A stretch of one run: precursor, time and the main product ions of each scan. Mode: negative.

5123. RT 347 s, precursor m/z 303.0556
peak_mz,Abundance [%]
74.022,67
78.960,67
82.065,33
89.044,33
118.049,33
152.990,100
171.003,67
212.989,33
225.136,33

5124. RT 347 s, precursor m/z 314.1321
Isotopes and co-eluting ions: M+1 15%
peak_mz,Abundance [%]
74.027,43
78.961,4
99.007,6
110.983,4
118.049,65
131.084,32
173.091,100
182.054,4
195.078,4

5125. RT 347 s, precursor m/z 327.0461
peak_mz,Abundance [%]
59.013,4
78.960,19
80.967,11
118.053,11
131.080,15
152.997,100
171.005,29
173.091,41
207.045,59
245.043,92

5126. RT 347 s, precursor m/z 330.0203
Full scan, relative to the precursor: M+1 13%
peak_mz,Abundance [%]
61.988,3
74.022,6
78.958,33
118.048,6
145.059,6
152.995,100
171.012,22
173.093,6
207.037,9
245.040,80

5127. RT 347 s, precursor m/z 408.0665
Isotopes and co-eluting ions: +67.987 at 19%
peak_mz,Abundance [%]
118.054,100
127.047,25
153.000,75
160.954,25
171.012,75
174.978,75
241.982,50
245.040,50
267.084,50
316.024,75

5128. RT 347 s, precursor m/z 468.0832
peak_mz,Abundance [%]
118.051,42
152.990,32
152.997,21
171.007,11
192.986,21
207.041,21
241.995,21
245.051,100
267.018,21
386.078,21

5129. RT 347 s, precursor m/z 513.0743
peak_mz,Abundance [%]
152.999,8
245.043,100
513.078,5

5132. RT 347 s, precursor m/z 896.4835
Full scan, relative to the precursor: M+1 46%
peak_mz,Abundance [%]
896.481,100

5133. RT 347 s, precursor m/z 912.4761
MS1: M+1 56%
peak_mz,Abundance [%]
896.468,100
897.461,19
912.476,82

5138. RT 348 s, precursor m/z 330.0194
peak_mz,Abundance [%]
61.989,7
61.996,4
74.022,4
78.958,20
101.069,7
152.995,100
171.007,55
173.091,14
192.986,7
245.047,83

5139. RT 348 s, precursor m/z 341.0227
peak_mz,Abundance [%]
74.027,13
78.958,11
118.051,100
145.064,5
152.993,38
171.005,11
245.045,30
259.091,11
259.107,5

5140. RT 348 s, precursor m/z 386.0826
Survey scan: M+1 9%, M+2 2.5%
peak_mz,Abundance [%]
78.961,9
152.995,37
171.005,18
245.040,100

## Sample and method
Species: Homo sapiens
Mass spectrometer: ABI Sciex 6600 TripleTOF
Genotype: circLARP2 knockout
Material: Cultured cells
Strain: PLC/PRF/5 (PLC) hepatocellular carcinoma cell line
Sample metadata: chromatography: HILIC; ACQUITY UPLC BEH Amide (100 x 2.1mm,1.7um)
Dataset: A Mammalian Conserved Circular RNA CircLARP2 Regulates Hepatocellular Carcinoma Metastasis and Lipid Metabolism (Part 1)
